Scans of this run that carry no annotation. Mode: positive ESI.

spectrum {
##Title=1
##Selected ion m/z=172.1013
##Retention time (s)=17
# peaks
128.9478 | 636
132.9622 | 999
138.9829 | 726
154.9781 | 600
155.1069 | 963
}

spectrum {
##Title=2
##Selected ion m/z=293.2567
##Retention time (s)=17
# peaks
140.1072 | 351
160.1331 | 999
161.0054 | 198
195.0419 | 208
197.0813 | 198
231.1460 | 213
248.0054 | 228
249.0688 | 237
249.0908 | 307
273.2152 | 480
}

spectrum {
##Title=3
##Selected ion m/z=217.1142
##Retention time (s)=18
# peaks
97.0994 | 324
114.9861 | 324
128.9524 | 606
141.0880 | 324
148.9929 | 317
157.0817 | 530
157.9642 | 448
174.9859 | 324
176.9838 | 999
198.0407 | 351
}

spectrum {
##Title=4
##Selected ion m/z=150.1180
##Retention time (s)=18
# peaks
109.0623 | 628
114.0875 | 653
116.9726 | 615
120.1074 | 794
121.0447 | 691
132.0988 | 999
134.1050 | 615
135.1046 | 730
}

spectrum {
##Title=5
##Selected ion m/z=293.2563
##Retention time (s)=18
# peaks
140.1069 | 199
142.1251 | 141
160.1320 | 999
247.9366 | 166
251.1584 | 135
255.2396 | 135
273.1875 | 144
273.2220 | 212
274.2285 | 163
278.2558 | 149
}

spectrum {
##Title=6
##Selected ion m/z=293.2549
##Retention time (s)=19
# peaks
132.0872 | 131
160.1320 | 999
161.1350 | 250
163.9756 | 129
208.9163 | 121
219.0520 | 247
229.1658 | 168
235.0132 | 116
251.0639 | 129
273.2219 | 239
}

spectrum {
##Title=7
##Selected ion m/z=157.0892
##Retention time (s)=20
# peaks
99.0146 | 568
99.0404 | 551
130.0620 | 861
139.0346 | 878
141.9520 | 654
142.0777 | 465
155.0302 | 517
155.0624 | 999
}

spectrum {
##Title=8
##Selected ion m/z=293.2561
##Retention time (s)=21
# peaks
98.0941 | 127
142.1210 | 124
158.1201 | 135
160.1322 | 999
160.9827 | 138
161.1363 | 132
179.0230 | 141
209.0688 | 146
219.0526 | 265
273.2209 | 295
}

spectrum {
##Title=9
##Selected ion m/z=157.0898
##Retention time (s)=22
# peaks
97.9701 | 999
113.9645 | 709
125.9693 | 550
139.0722 | 521
141.9545 | 246
155.1245 | 811
}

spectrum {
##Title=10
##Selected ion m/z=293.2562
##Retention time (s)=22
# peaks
124.1114 | 155
134.0199 | 146
158.1151 | 152
160.1326 | 999
161.1360 | 298
235.0835 | 155
246.9290 | 159
248.0653 | 159
273.2183 | 437
291.0932 | 182
}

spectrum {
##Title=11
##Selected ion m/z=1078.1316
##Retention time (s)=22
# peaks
156.8766 | 79
157.0827 | 999
157.1099 | 87
158.0863 | 175
561.5173 | 98
623.3276 | 69
732.7913 | 69
813.4566 | 92
924.0636 | 74
944.0285 | 72
}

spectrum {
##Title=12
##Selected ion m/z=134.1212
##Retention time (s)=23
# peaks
75.9828 | 609
98.0981 | 999
113.9445 | 749
114.9628 | 593
115.9463 | 702
118.9415 | 671
119.0370 | 796
132.0676 | 468
132.1011 | 593
}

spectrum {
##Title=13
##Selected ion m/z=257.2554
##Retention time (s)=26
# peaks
123.1138 | 788
145.1469 | 464
153.1287 | 732
163.1438 | 591
202.1845 | 661
206.7768 | 577
239.1005 | 774
239.1474 | 999
255.1576 | 648
255.2371 | 690
}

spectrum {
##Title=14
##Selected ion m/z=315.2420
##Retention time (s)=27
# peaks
149.0628 | 999
175.0260 | 550
224.0654 | 733
241.1449 | 583
281.1384 | 966
285.2873 | 749
313.2105 | 733
}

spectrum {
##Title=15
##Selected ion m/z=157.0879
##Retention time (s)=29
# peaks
97.9677 | 999
115.9809 | 471
125.0090 | 561
130.0671 | 539
130.1194 | 584
139.0727 | 685
139.9602 | 561
140.1189 | 471
141.0886 | 539
141.9574 | 483
}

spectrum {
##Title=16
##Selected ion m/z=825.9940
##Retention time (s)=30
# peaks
241.9864 | 946
494.5768 | 714
568.9509 | 767
595.2279 | 785
614.9178 | 696
618.8170 | 660
624.0500 | 999
643.0865 | 696
643.4348 | 732
762.1575 | 714
}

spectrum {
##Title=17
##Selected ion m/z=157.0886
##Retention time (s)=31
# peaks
97.9664 | 279
121.0277 | 440
141.9563 | 999
152.0008 | 430
}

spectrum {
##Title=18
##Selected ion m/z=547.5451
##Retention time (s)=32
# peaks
166.9374 | 509
455.9774 | 435
457.3210 | 500
518.5249 | 527
526.9958 | 638
527.9921 | 472
528.5272 | 398
530.6610 | 407
538.4982 | 999
538.9924 | 546
}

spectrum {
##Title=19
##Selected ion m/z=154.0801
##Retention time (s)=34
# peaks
97.0371 | 450
105.0339 | 341
113.9796 | 416
125.0534 | 391
133.0499 | 475
135.1010 | 999
136.8547 | 258
}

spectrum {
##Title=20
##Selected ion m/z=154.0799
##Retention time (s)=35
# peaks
97.0233 | 298
110.9766 | 298
113.9689 | 269
115.0036 | 269
117.0871 | 262
133.0192 | 418
133.0545 | 290
134.0594 | 347
135.0994 | 999
136.1084 | 333
}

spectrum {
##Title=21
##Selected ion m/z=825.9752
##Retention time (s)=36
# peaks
157.0789 | 754
379.0346 | 612
532.4365 | 591
534.4907 | 469
570.9886 | 938
582.8217 | 571
660.9142 | 897
706.1459 | 693
761.9869 | 856
822.0456 | 999
}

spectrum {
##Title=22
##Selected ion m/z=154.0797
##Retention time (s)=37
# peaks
111.0374 | 274
117.0910 | 999
117.1086 | 254
135.0981 | 248
136.1084 | 217
152.0449 | 202
}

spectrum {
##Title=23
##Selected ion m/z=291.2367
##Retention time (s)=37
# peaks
140.1046 | 172
142.1197 | 146
142.1469 | 153
151.1237 | 194
157.0849 | 999
157.1188 | 178
160.1305 | 535
273.2166 | 283
274.2243 | 188
274.2484 | 162
}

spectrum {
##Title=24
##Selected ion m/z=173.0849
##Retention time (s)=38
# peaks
98.0944 | 571
112.9536 | 384
116.0580 | 725
122.9771 | 527
128.9732 | 516
137.0548 | 494
138.9740 | 790
148.9788 | 637
158.1167 | 999
}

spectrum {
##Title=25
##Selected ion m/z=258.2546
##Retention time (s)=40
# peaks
110.1041 | 518
115.0036 | 481
131.0036 | 546
157.0813 | 471
215.0469 | 405
215.1490 | 999
219.0571 | 377
237.0620 | 367
255.9561 | 509
256.2650 | 763
}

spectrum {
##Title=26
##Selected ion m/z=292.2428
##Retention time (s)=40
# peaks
140.1065 | 204
142.1231 | 130
153.0401 | 160
157.0833 | 989
158.0856 | 124
160.1329 | 999
214.8952 | 134
235.0443 | 167
251.9861 | 157
273.2151 | 130
}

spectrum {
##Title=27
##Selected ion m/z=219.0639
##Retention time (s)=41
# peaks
112.9853 | 434
113.9625 | 358
124.9555 | 304
145.9728 | 456
154.0720 | 630
173.0476 | 424
200.0626 | 380
217.1096 | 999
217.1706 | 434
}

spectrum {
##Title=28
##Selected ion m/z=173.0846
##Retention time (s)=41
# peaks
109.1001 | 423
122.9925 | 493
154.0772 | 999
158.1205 | 470
}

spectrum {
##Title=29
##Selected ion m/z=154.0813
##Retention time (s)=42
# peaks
106.9905 | 550
113.9392 | 824
115.0037 | 525
117.0910 | 999
132.0397 | 612
134.0594 | 550
135.1004 | 924
136.1061 | 662
152.1230 | 712
152.1480 | 687
}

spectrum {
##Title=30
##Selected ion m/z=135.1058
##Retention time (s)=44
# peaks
87.0266 | 999
92.0210 | 571
93.0028 | 500
99.9100 | 471
114.0412 | 628
132.9765 | 657
}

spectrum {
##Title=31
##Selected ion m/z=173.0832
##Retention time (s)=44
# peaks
105.0401 | 220
106.9905 | 190
116.0710 | 133
129.0140 | 146
131.9231 | 107
132.0009 | 137
154.0389 | 226
154.0743 | 999
158.1207 | 133
171.0347 | 173
}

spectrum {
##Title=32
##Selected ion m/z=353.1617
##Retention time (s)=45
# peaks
96.9940 | 98
112.9881 | 120
151.9911 | 94
160.1302 | 100
191.0564 | 107
207.0606 | 118
219.0536 | 999
220.0578 | 103
237.0635 | 214
307.1443 | 677
}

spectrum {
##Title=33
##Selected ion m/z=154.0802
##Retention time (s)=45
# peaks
105.0360 | 435
117.0894 | 459
118.0957 | 435
125.0535 | 451
133.0225 | 500
134.0549 | 411
135.1006 | 999
135.9415 | 419
137.1109 | 475
152.0451 | 435
}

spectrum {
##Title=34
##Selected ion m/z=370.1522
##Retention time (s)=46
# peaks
157.0815 | 258
235.0386 | 289
236.0410 | 999
237.0483 | 321
254.0532 | 216
273.8831 | 247
293.0189 | 263
307.1467 | 252
324.3212 | 242
355.0717 | 247
}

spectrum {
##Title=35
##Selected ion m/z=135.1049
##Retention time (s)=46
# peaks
95.0615 | 700
97.9941 | 506
98.0926 | 506
107.0482 | 610
113.9604 | 635
113.9924 | 610
115.9617 | 713
116.1080 | 688
118.0625 | 688
133.0730 | 999
}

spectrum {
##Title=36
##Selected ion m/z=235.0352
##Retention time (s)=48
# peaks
102.0596 | 328
179.1169 | 398
188.0291 | 320
189.0198 | 343
189.0411 | 375
190.0179 | 336
207.0300 | 359
213.9368 | 437
215.0424 | 523
219.0539 | 999
}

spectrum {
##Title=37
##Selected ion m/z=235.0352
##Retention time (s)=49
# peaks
146.9724 | 263
148.9887 | 331
154.0710 | 241
161.9695 | 309
185.1291 | 277
189.0194 | 232
191.0727 | 232
195.0345 | 268
207.0297 | 999
219.0548 | 409
}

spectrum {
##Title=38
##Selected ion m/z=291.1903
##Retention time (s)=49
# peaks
112.0736 | 35
157.0826 | 999
158.0806 | 36
160.1319 | 129
173.0025 | 36
224.1521 | 36
234.9684 | 40
272.2029 | 49
273.2183 | 70
289.2064 | 40
}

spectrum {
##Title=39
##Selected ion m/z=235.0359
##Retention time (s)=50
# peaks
154.0727 | 445
156.0707 | 229
164.9785 | 216
189.0216 | 541
189.0429 | 225
191.0496 | 221
194.1214 | 266
207.0319 | 999
219.0551 | 545
221.0085 | 212
}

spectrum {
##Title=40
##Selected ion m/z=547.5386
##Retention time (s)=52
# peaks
157.0796 | 999
223.8634 | 269
335.0440 | 302
397.0287 | 241
414.9164 | 274
427.9383 | 252
487.0042 | 263
519.0287 | 401
526.9966 | 329
529.5165 | 423
}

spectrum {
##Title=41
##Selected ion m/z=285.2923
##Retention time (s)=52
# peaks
95.0889 | 934
123.1186 | 999
179.0638 | 644
205.1924 | 580
242.9626 | 709
243.2387 | 548
259.0475 | 741
264.0223 | 870
266.1637 | 773
268.2714 | 580
}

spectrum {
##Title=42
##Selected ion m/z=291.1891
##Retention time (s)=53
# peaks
140.1073 | 61
156.1604 | 46
157.0094 | 51
157.0824 | 999
158.0876 | 66
159.0882 | 45
160.1329 | 274
273.2201 | 172
289.0342 | 57
289.2021 | 56
}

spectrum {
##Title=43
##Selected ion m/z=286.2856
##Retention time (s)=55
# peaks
117.0917 | 764
154.0750 | 837
193.0502 | 632
241.0375 | 514
261.2462 | 529
264.0743 | 529
265.1165 | 999
265.2591 | 720
266.2516 | 661
269.0447 | 587
}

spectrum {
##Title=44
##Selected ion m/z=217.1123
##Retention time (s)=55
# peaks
128.9487 | 567
157.0793 | 756
168.9182 | 999
169.9724 | 756
194.9431 | 540
196.9932 | 486
215.0914 | 648
215.1439 | 648
}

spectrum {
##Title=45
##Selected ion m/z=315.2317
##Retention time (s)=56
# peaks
142.9860 | 549
149.0643 | 801
155.9814 | 604
202.0211 | 516
228.9654 | 648
247.0679 | 758
290.9284 | 549
293.1483 | 736
306.9101 | 758
313.1118 | 999
}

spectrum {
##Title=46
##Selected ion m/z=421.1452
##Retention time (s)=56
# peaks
191.0575 | 303
193.0562 | 485
275.1561 | 314
287.0400 | 702
305.0528 | 999
331.1332 | 303
358.2132 | 303
376.2360 | 348
381.9115 | 320
421.1437 | 360
}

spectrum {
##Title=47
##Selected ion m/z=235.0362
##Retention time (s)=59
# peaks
130.9808 | 351
159.1231 | 344
160.1338 | 344
189.0255 | 882
194.9528 | 386
207.0297 | 999
208.0295 | 593
215.0385 | 420
219.0547 | 565
233.0296 | 538
}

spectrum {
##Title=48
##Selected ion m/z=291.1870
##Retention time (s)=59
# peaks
94.0690 | 70
156.8647 | 61
157.0835 | 999
158.0868 | 76
160.1329 | 162
170.9281 | 124
235.1159 | 63
245.0636 | 64
254.1865 | 63
273.2183 | 183
}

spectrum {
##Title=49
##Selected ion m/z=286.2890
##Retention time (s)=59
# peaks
96.0303 | 938
100.0712 | 958
115.0059 | 816
146.1221 | 836
154.0751 | 917
157.0814 | 979
225.2140 | 999
227.0092 | 999
241.0354 | 917
243.2479 | 856
}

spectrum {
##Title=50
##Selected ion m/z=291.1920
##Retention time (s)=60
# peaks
157.0830 | 999
158.0853 | 119
160.1309 | 120
161.1342 | 51
163.0629 | 27
235.0227 | 30
241.0650 | 31
273.2128 | 51
274.2227 | 27
289.1320 | 26
}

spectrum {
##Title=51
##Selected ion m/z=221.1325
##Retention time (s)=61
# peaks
147.0376 | 150
154.0742 | 999
163.9458 | 127
171.0452 | 130
173.0485 | 138
192.1359 | 164
204.0253 | 127
205.0612 | 147
208.0353 | 166
219.0560 | 576
}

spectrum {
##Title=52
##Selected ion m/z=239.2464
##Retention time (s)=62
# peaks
112.9877 | 382
117.9308 | 339
124.9714 | 460
177.1122 | 434
197.0239 | 365
199.0203 | 365
219.0504 | 999
223.0397 | 452
237.0623 | 764
237.2270 | 426
}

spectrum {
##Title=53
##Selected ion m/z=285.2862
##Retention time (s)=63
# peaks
101.0571 | 853
143.1097 | 957
154.0712 | 916
162.9487 | 916
163.1496 | 999
187.0158 | 895
207.0350 | 957
241.0358 | 791
244.2392 | 708
248.2389 | 728
}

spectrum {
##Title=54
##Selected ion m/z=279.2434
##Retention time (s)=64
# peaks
130.9971 | 622
162.0812 | 543
181.9458 | 326
219.0565 | 999
220.0537 | 311
235.0297 | 326
237.0627 | 311
247.2617 | 427
251.1536 | 362
263.0921 | 355
}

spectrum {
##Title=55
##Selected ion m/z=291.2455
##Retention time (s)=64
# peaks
141.1077 | 41
157.0826 | 999
158.0859 | 110
160.1316 | 132
206.0171 | 45
222.1253 | 44
254.1931 | 42
273.2221 | 50
274.2234 | 44
289.1188 | 45
}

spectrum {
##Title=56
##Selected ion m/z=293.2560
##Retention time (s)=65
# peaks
110.9747 | 99
130.9993 | 80
157.0825 | 999
158.0861 | 91
160.1296 | 215
203.0773 | 81
216.9600 | 132
235.0318 | 154
238.9259 | 75
291.2405 | 95
}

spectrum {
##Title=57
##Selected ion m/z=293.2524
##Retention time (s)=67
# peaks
157.0819 | 999
158.0851 | 249
159.0901 | 63
160.1320 | 379
189.0212 | 65
193.0834 | 69
207.0236 | 63
254.0504 | 80
273.2165 | 75
291.1048 | 86
}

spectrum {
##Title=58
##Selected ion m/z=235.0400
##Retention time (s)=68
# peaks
130.9766 | 253
160.9508 | 314
177.1546 | 264
189.0178 | 701
192.9921 | 264
197.0293 | 331
207.0322 | 999
208.0399 | 303
215.0417 | 270
219.0535 | 920
}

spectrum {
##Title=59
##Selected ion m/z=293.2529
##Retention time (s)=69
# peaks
140.1027 | 133
157.0824 | 999
158.0891 | 237
158.1210 | 84
160.1311 | 486
191.0621 | 81
194.9737 | 82
235.0299 | 102
235.1183 | 80
291.1627 | 84
}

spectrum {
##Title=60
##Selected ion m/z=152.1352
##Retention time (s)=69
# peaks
96.0324 | 310
108.0596 | 75
115.0146 | 235
117.0904 | 662
117.9373 | 230
125.0582 | 224
134.0575 | 208
134.8558 | 69
135.1002 | 999
150.0123 | 315
}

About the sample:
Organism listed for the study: Homo sapiens
Acquired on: maXis
Project: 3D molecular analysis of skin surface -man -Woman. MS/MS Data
